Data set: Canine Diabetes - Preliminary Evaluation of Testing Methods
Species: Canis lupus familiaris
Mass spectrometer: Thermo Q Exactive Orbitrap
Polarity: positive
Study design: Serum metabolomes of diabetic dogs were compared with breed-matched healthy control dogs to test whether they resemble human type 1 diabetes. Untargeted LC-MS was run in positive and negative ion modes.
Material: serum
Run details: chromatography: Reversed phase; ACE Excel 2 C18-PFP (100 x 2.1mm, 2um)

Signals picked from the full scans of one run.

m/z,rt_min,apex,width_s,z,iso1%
91.008,16.15,4.0e5,5,-,-
128.118,16.15,2.9e5,3,-,-
126.103,16.15,2.6e5,4,-,-
87.092,16.15,2.1e5,2,-,-
81.520,16.15,2.4e5,2,-,-
89.507,16.16,5.4e5,1,-,-
103.050,16.17,2.9e5,335,-,-
89.008,16.17,4.1e5,2,-,-
92.503,16.17,3.5e5,3,-,-
81.520,16.17,2.6e5,3,-,-
89.507,16.17,6.0e5,6,-,-
109.022,16.17,3.4e5,25,-,-
70.991,16.18,1.9e5,3,-,-
85.076,16.19,6.3e5,1,-,-
113.070,16.19,3.8e5,1,-,-
140.082,16.19,2.0e5,1,-,-
435.231,16.21,1.3e6,80,-,-
91.008,16.21,3.5e5,1,-,-
81.520,16.21,2.3e5,1,-,-
705.582,16.21,2.1e5,125,-,-
85.076,16.21,1.0e6,1,-,-
92.503,16.22,3.4e5,5,-,-
802.534,16.22,4.4e5,4,1,52
91.502,16.22,1.9e5,79,-,-
828.551,16.23,1.1e6,14,1,50
804.549,16.23,7.8e5,5,1,48
281.247,16.23,6.6e5,3,1,19
263.236,16.23,2.6e5,3,-,-
90.977,16.23,2.1e5,76,-,-
81.520,16.24,2.4e5,2,-,-
70.991,16.24,2.0e5,6,-,-
89.008,16.25,4.4e5,9,-,-
85.076,16.26,1.2e6,1,-,-
114.016,16.26,1.1e6,207,-,-
118.028,16.26,3.0e5,207,-,-
103.086,16.26,2.4e5,1,-,-
91.008,16.26,3.7e5,3,-,-
282.278,16.27,2.2e5,6,1,19
81.520,16.28,2.5e5,3,-,-
92.503,16.29,3.2e5,3,-,-
85.076,16.29,5.5e5,1,-,-
113.070,16.29,4.1e5,1,-,-
126.102,16.29,3.0e5,1,-,-
140.082,16.29,2.0e5,1,-,-
112.086,16.29,1.8e5,1,-,-
91.008,16.30,3.6e5,2,-,-
113.070,16.31,3.4e5,2,-,-
89.507,16.32,5.5e5,5,-,-
81.520,16.32,2.4e5,1,-,-
85.076,16.33,1.2e6,2,-,-
128.118,16.33,2.9e5,3,-,-
165.091,16.33,2.7e5,15,-,-
423.250,16.33,3.3e5,9,-,-
92.503,16.33,2.9e5,1,-,-
269.226,16.34,1.1e6,3,1,24
445.334,16.34,1.7e5,20,-,-
81.520,16.34,2.5e5,1,-,-
126.102,16.36,2.2e5,2,-,-
89.507,16.36,5.5e5,2,-,-
91.008,16.36,3.8e5,1,-,-
113.070,16.36,3.4e5,1,-,-
110.990,16.36,3.0e5,9,-,-
81.520,16.36,2.6e5,7,-,-
89.008,16.37,3.8e5,2,-,-
92.503,16.37,3.2e5,8,-,-
113.070,16.37,5.9e5,1,-,-
140.082,16.37,2.4e5,2,-,-
126.102,16.37,2.3e5,1,-,-
123.079,16.37,2.0e5,1,-,-
85.076,16.38,8.5e5,1,1,4
99.055,16.38,2.6e5,5,-,-
81.045,16.38,2.3e5,3,-,-
70.991,16.38,2.1e5,7,-,-
103.086,16.38,1.7e5,1,-,-
256.915,16.38,1.7e5,45,-,-
916.581,16.39,1.9e5,15,1,68
89.008,16.39,3.1e5,1,-,-
89.507,16.40,5.2e5,2,-,-
85.076,16.41,1.3e6,1,-,-
113.070,16.41,2.8e5,1,-,-
87.092,16.41,1.8e5,1,-,-
89.008,16.41,3.8e5,1,-,-
91.008,16.41,3.7e5,12,-,-
894.599,16.44,1.2e6,19,1,58
85.076,16.44,1.0e6,1,1,5
113.070,16.44,2.8e5,1,-,-
89.507,16.45,5.5e5,5,-,-
896.606,16.46,2.4e5,18,-,-
475.763,16.47,1.7e5,15,-,-
85.076,16.48,7.4e5,1,-,-
113.070,16.48,4.2e5,1,-,-
128.118,16.48,2.9e5,2,-,-
140.082,16.48,1.8e5,1,-,-
126.102,16.48,1.8e5,2,-,-
89.507,16.50,5.5e5,4,-,-
89.008,16.50,3.5e5,2,-,-
70.991,16.50,2.3e5,8,-,-
768.548,16.50,1.6e5,43,-,-
81.520,16.51,2.1e5,3,-,-
85.076,16.51,2.4e5,1,-,-
85.076,16.53,4.8e5,1,-,-
89.008,16.54,3.7e5,3,-,-
85.076,16.55,6.3e5,1,-,-
70.991,16.55,1.8e5,5,-,-
111.054,16.55,1.7e5,2,-,-
113.070,16.55,2.0e5,1,-,-
92.503,16.56,3.1e5,3,-,-
89.507,16.57,5.8e5,2,-,-
85.076,16.57,6.2e5,1,-,-
854.567,16.57,1.9e5,20,-,-
89.507,16.58,5.2e5,1,-,-
81.520,16.58,2.4e5,2,-,-
92.503,16.59,3.4e5,2,-,-
89.008,16.60,3.7e5,1,-,-
392.286,16.61,3.8e5,6,1,16
89.507,16.62,5.2e5,2,-,-
413.265,16.62,1.9e5,6,-,-
391.283,16.63,1.3e6,6,-,-
89.008,16.63,3.5e5,2,-,-
111.051,16.63,3.2e5,90,-,-
92.503,16.63,3.0e5,3,-,-
70.991,16.63,2.0e5,3,-,-
89.507,16.63,5.9e5,2,-,-
91.008,16.63,3.6e5,6,-,-
110.990,16.64,3.2e5,17,-,-
81.520,16.64,2.7e5,2,-,-
285.645,16.64,2.3e5,6,-,-
149.023,16.64,2.0e5,7,-,-
89.008,16.66,3.7e5,1,-,-
92.503,16.66,3.1e5,8,-,-
111.051,16.66,3.0e5,4,-,-
84.064,16.67,6.5e5,2,-,-
358.367,16.68,4.3e5,6,-,-
431.747,16.69,4.4e5,28,2,63
91.008,16.69,3.5e5,4,-,-
628.193,16.69,8.3e5,3,1,60
717.590,16.69,2.1e5,33,-,-
84.064,16.70,6.5e5,3,-,-
89.008,16.70,3.3e5,2,-,-
432.747,16.70,2.5e5,29,-,-
89.008,16.73,3.3e5,2,-,-
141.983,16.74,2.8e5,206,-,-
111.051,16.74,3.0e5,2,-,-
140.995,16.74,2.7e5,143,-,-
89.507,16.75,5.8e5,4,-,-
89.008,16.76,3.5e5,2,-,-
177.113,16.76,1.6e5,38,-,-
228.195,16.76,3.6e5,4,1,13
139.988,16.77,6.6e5,207,-,-
81.520,16.77,3.0e5,2,-,-
110.990,16.77,2.8e5,2,-,-
89.507,16.78,6.0e5,1,-,-
91.008,16.78,3.8e5,4,-,-
111.051,16.79,3.2e5,2,-,-
92.503,16.79,3.2e5,10,-,-
143.081,16.79,3.1e5,122,-,-
89.507,16.79,6.4e5,9,-,-
70.991,16.79,2.0e5,4,-,-
834.597,16.81,2.0e5,91,-,-
778.535,16.81,4.7e5,25,1,52
731.540,16.82,2.8e5,25,-,-
764.520,16.82,2.2e5,11,-,-
143.958,16.84,2.7e5,140,-,-
134.032,16.84,1.9e5,25,-,-
81.520,16.84,2.6e5,4,-,-
125.082,16.84,4.9e5,128,1,7
111.051,16.84,2.9e5,2,-,-
109.022,16.85,4.2e5,39,-,-
110.989,16.86,3.0e5,6,-,-
81.045,16.86,2.9e5,9,-,-
721.574,16.86,1.9e5,28,-,-
228.007,16.86,8.2e5,26,-,-
91.008,16.86,3.6e5,3,-,-
84.058,16.87,1.7e5,1,-,-
81.045,16.87,3.1e5,1,-,-
152.046,16.87,1.9e5,15,-,-
130.533,16.88,1.7e5,16,-,-
730.536,16.88,5.7e5,26,-,-
89.008,16.89,3.1e5,4,-,-
133.033,16.89,1.3e6,31,-,-
91.008,16.89,3.4e5,4,-,-
111.052,16.89,2.8e5,5,-,-
181.014,16.89,3.1e5,37,-,-
81.520,16.89,2.9e5,7,-,-
70.991,16.89,2.1e5,5,-,-
104.107,16.90,2.0e5,2,-,-
84.057,16.90,1.7e5,2,-,-
165.113,16.90,5.0e5,91,-,-
110.987,16.90,2.0e5,1,-,-
102.066,16.90,1.7e5,18,-,-
134.529,16.90,3.9e5,27,-,-
145.985,16.91,2.7e5,36,-,-
811.601,16.91,1.9e5,20,1,30
832.582,16.91,3.8e5,19,-,-
140.068,16.91,3.5e5,23,-,-
81.045,16.91,3.2e5,7,-,-
84.058,16.92,1.7e5,1,-,-
74.096,16.94,1.8e5,21,-,-
110.989,16.95,2.9e5,4,-,-
270.315,16.95,2.4e5,5,-,-
